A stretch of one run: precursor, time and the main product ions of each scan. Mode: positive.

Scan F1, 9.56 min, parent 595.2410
(273.153, 0.12);(285.038, 0.09);(291.046, 0.10);(303.093, 0.87);(304.078, 0.26);(305.036, 0.08);(327.038, 0.09);(330.302, 0.31);(331.000, 0.11);(367.105, 0.14);(409.101, 0.25);(427.114, 0.17);(453.073, 0.29);(454.137, 0.13);(471.063, 0.20);(495.065, 0.20);(496.065, 0.08);(559.090, 0.09);(575.139, 0.27);(576.170, 0.23);(577.094, 1.00);(578.081, 0.35)

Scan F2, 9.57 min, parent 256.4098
(111.048, 0.83);(124.060, 0.54);(130.141, 1.00);(143.959, 0.35);(154.928, 0.12);(155.898, 0.51);(156.171, 0.88);(163.116, 0.41);(171.115, 0.13);(175.210, 0.34);(185.022, 0.10);(187.147, 0.23);(192.053, 0.18);(195.085, 0.13);(197.053, 0.65);(200.115, 0.49);(213.021, 0.09);(219.116, 0.64);(221.021, 0.20);(237.191, 0.54);(238.210, 0.28);(239.149, 0.77)

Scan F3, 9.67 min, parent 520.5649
(184.059, 1.00);(185.025, 0.05);(502.248, 0.77);(503.276, 0.21);(504.281, 0.04)

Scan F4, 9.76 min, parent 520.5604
(184.012, 1.00);(185.036, 0.05);(502.289, 0.81);(503.275, 0.24);(504.210, 0.03)

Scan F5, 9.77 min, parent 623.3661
(344.236, 0.11);(369.108, 0.40);(376.092, 0.20);(423.161, 1.00);(424.161, 0.25);(441.121, 0.12);(477.114, 0.23);(495.195, 0.39);(551.126, 0.92);(552.125, 0.19);(561.130, 0.12);(569.169, 0.74);(570.103, 0.13);(586.256, 0.12);(593.414, 0.11);(604.072, 0.11);(604.343, 0.28);(605.015, 0.20);(605.365, 0.17);(606.241, 0.26);(607.330, 0.18);(621.281, 0.11)

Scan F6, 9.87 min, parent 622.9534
(369.066, 0.04);(423.195, 0.09);(551.101, 0.04);(569.178, 0.04);(603.273, 0.11);(604.131, 0.08);(605.176, 0.06);(621.336, 1.00)

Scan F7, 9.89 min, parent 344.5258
(102.093, 0.14);(120.159, 0.13);(186.022, 0.06);(227.048, 0.07);(240.174, 0.42);(241.168, 0.14);(243.084, 0.05);(244.971, 0.17);(255.116, 0.11);(282.200, 0.35);(291.116, 0.10);(297.009, 0.15);(300.201, 1.00);(300.326, 0.20);(301.187, 0.06);(308.069, 0.09);(312.085, 0.08);(323.192, 0.06);(325.066, 0.11);(325.295, 0.09);(326.265, 0.64);(327.049, 0.39)

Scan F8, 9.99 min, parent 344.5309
(102.093, 0.58);(118.059, 0.04);(120.089, 1.00);(121.013, 0.04);(282.200, 0.04);(298.283, 0.04);(300.309, 0.99);(301.250, 0.27)

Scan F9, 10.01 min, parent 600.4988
(171.091, 0.13);(308.088, 0.05);(405.035, 0.06);(412.258, 0.05);(413.362, 0.04);(414.290, 0.04);(490.992, 0.04);(500.335, 0.04);(501.062, 0.07);(520.104, 0.05);(537.169, 0.05);(556.041, 0.07);(557.136, 0.04);(558.064, 0.04);(563.160, 0.05);(565.273, 0.14);(568.304, 0.05);(581.000, 0.10);(581.264, 0.17);(582.365, 1.00);(583.417, 0.64);(584.394, 0.25)

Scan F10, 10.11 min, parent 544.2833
(251.153, 0.04);(269.152, 0.10);(365.223, 0.04);(375.292, 0.16);(376.239, 0.04);(391.302, 0.04);(393.240, 1.00);(394.270, 0.22);(411.214, 0.13);(524.344, 0.06);(526.240, 0.15)

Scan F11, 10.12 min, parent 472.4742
(198.096, 0.19);(216.098, 1.00);(217.131, 0.14);(282.214, 0.05);(300.210, 0.08);(436.400, 0.05);(453.274, 0.04);(454.371, 0.48);(455.366, 0.10);(457.202, 0.03)

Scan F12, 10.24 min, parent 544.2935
(269.198, 0.10);(285.086, 0.10);(318.052, 0.10);(323.131, 0.11);(365.337, 0.18);(375.246, 0.28);(377.338, 0.11);(392.206, 0.16);(393.233, 1.00);(394.321, 0.21);(411.246, 0.37);(412.201, 0.12);(480.173, 0.09);(485.187, 0.10);(508.312, 0.12);(514.326, 0.08);(524.291, 0.08);(525.233, 0.40);(526.284, 0.91);(527.215, 0.28);(527.415, 0.09);(528.286, 0.23)

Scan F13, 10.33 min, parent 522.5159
(184.016, 0.98);(185.064, 0.08);(504.285, 1.00);(505.252, 0.21);(506.278, 0.04)

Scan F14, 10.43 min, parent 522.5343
(184.038, 1.00);(479.866, 0.03);(504.262, 0.77);(505.279, 0.25);(506.350, 0.08);(511.776, 0.04)

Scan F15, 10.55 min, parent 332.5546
(189.078, 0.04);(240.256, 1.00);(241.298, 0.11);(253.189, 0.04);(271.140, 0.15);(313.153, 0.06)

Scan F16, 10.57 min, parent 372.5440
(117.044, 0.08);(265.277, 0.04);(282.254, 0.32);(283.228, 1.00);(284.330, 0.13);(285.090, 0.03);(300.245, 0.82);(301.254, 0.13);(310.195, 0.06);(311.113, 0.05);(335.122, 0.07);(336.269, 0.11);(353.331, 0.16);(354.273, 0.27);(355.122, 0.15);(355.978, 0.05)

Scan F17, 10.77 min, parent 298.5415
(121.084, 0.08);(140.959, 0.05);(162.178, 0.04);(163.178, 0.06);(179.823, 0.09);(183.116, 0.04);(187.022, 0.05);(188.084, 0.05);(199.084, 0.04);(209.178, 0.05);(211.054, 0.06);(234.147, 0.07);(243.115, 0.06);(261.178, 0.04);(268.276, 0.23);(278.115, 0.09);(279.196, 1.00);(279.852, 0.18);(280.150, 0.09);(281.115, 0.04);(282.271, 0.08);(287.897, 0.07)

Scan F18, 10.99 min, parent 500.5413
(177.119, 0.05);(233.158, 0.04);(236.117, 0.04);(291.191, 0.08);(359.121, 0.11);(382.316, 0.05);(388.121, 0.04);(409.292, 0.05);(419.201, 0.24);(420.228, 0.09);(421.123, 0.07);(422.197, 0.04);(435.264, 0.05);(453.122, 0.06);(456.156, 0.04);(466.345, 0.04);(481.244, 0.31);(482.344, 1.00);(483.292, 0.49);(484.279, 0.13);(485.232, 0.52);(491.695, 0.04)

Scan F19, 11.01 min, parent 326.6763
(151.178, 0.04);(186.205, 1.00);(205.022, 0.04);(208.960, 0.06);(210.991, 0.05);(239.053, 0.04);(251.178, 0.06);(281.202, 0.06);(283.338, 0.04);(284.086, 0.07);(289.180, 0.04);(291.165, 0.04);(295.015, 0.05);(296.262, 0.13);(307.134, 0.10);(308.060, 0.13);(309.278, 0.27);(309.968, 0.04);(310.134, 0.07);(311.045, 0.11);(318.134, 0.12);(324.676, 0.05)

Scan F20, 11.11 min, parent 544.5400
(171.076, 0.04);(173.044, 0.04);(175.103, 0.13);(215.162, 0.05);(253.132, 0.04);(269.104, 0.05);(291.164, 0.03);(375.298, 0.04);(377.289, 1.00);(378.298, 0.38);(379.335, 0.04);(382.369, 0.05);(393.255, 0.22);(394.288, 0.07);(411.260, 0.25);(412.284, 0.04);(463.160, 0.10);(525.247, 0.11);(526.312, 0.35);(527.300, 0.12);(528.266, 0.05);(529.190, 0.06)

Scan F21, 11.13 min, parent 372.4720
(116.158, 0.25);(120.013, 0.35);(163.084, 0.14);(188.084, 0.15);(243.022, 0.23);(259.002, 0.58);(275.118, 0.14);(309.056, 0.15);(310.178, 0.16);(311.128, 0.19);(325.129, 0.20);(327.173, 0.21);(328.296, 0.44);(352.804, 0.20);(353.198, 1.00);(354.291, 0.42);(355.007, 0.37);(355.211, 0.14);(357.029, 0.19);(363.057, 0.19);(369.236, 0.21);(370.357, 0.30)

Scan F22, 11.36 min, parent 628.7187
(273.136, 0.07);(593.371, 0.12);(594.351, 0.05);(600.441, 0.04);(601.386, 0.03);(609.382, 0.12);(610.364, 1.00);(611.371, 0.62);(612.334, 0.17)

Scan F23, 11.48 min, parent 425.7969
(265.126, 0.07);(281.151, 0.12);(283.133, 0.13);(285.150, 0.06);(295.151, 0.07);(301.158, 0.10);(309.154, 0.06);(323.180, 0.07);(327.161, 0.07);(337.129, 0.14);(355.149, 0.05);(365.175, 0.57);(366.195, 0.09);(379.237, 0.15);(380.224, 0.07);(389.177, 0.10);(390.182, 0.06);(397.278, 0.06);(406.161, 0.13);(407.228, 1.00);(408.250, 0.33);(409.281, 0.13)

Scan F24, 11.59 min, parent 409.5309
(185.117, 0.11);(195.076, 0.12);(211.134, 0.07);(213.115, 0.30);(223.131, 0.08);(227.099, 0.09);(249.108, 0.09);(251.149, 0.13);(263.182, 0.12);(265.109, 0.15);(267.143, 1.00);(268.118, 0.18);(291.177, 0.06);(293.152, 0.06);(295.160, 0.18);(307.162, 0.14);(309.180, 0.60);(310.218, 0.08);(321.165, 0.41);(322.141, 0.11);(391.241, 0.28);(392.268, 0.07)

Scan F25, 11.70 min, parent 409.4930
(195.095, 0.11);(209.212, 0.11);(213.079, 0.25);(239.164, 0.11);(251.119, 0.14);(265.151, 0.16);(266.112, 0.10);(267.142, 1.00);(268.139, 0.22);(283.108, 0.11);(285.054, 0.11);(295.158, 0.17);(307.126, 0.12);(309.169, 0.39);(321.190, 0.26);(334.075, 0.42);(335.104, 0.27);(336.112, 0.10);(378.175, 0.25);(379.144, 0.10);(391.210, 0.55);(392.119, 0.10)

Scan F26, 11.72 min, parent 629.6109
(255.125, 0.21);(333.188, 0.04);(372.237, 0.10);(377.326, 0.04);(378.209, 0.03);(395.252, 0.04);(412.339, 0.34);(413.375, 0.16);(415.137, 0.04);(489.159, 0.04);(521.908, 0.04);(567.139, 0.04);(585.300, 0.03);(592.417, 0.04);(593.274, 0.08);(594.062, 0.04);(599.476, 0.05);(609.950, 0.04);(610.415, 0.54);(611.316, 1.00);(612.301, 0.35);(613.262, 0.07)

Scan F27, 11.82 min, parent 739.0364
(236.118, 0.26);(237.082, 0.03);(449.281, 0.08);(456.344, 1.00);(457.332, 0.31);(458.343, 0.05);(474.351, 0.61);(475.333, 0.16);(482.308, 0.58);(483.361, 0.16);(484.381, 0.04);(500.340, 0.16);(501.307, 0.04);(719.250, 0.06);(721.394, 0.05);(722.505, 0.10)

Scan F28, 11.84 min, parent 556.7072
(199.131, 0.04);(331.090, 0.04);(351.165, 0.03);(369.178, 0.03);(417.130, 0.06);(459.455, 0.04);(460.216, 0.04);(496.363, 0.03);(521.094, 0.05);(537.346, 0.14);(538.319, 1.00);(539.351, 0.37);(540.248, 0.08)

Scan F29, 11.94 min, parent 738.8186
(236.127, 0.18);(447.279, 0.03);(456.348, 1.00);(457.339, 0.34);(458.349, 0.05);(474.382, 0.44);(475.405, 0.11);(482.341, 0.51);(483.378, 0.16);(500.402, 0.17);(501.336, 0.05);(719.452, 0.04);(720.488, 0.05)

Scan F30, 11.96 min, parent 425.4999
(263.207, 0.12);(265.117, 0.16);(267.032, 0.15);(281.097, 0.27);(283.115, 0.15);(297.170, 0.22);(299.145, 0.13);(301.134, 0.27);(302.193, 0.14);(309.102, 0.11);(355.164, 0.14);(379.251, 0.58);(380.178, 0.20);(383.155, 0.18);(385.060, 0.12);(389.299, 0.15);(403.908, 0.12);(404.289, 0.12);(406.203, 1.00);(407.170, 0.88);(408.224, 0.27);(409.349, 0.19)

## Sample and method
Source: Fungi
Acquired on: amaZon X
Preparation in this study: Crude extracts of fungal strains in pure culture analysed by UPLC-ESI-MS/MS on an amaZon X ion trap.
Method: UPLC-ESI-MS/MS, amaZon X
Material: crude extract of pure fungal culture
Setting: root endosphere isolate
Data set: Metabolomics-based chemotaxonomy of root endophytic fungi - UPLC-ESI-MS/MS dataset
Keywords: Endophytes, Fungi
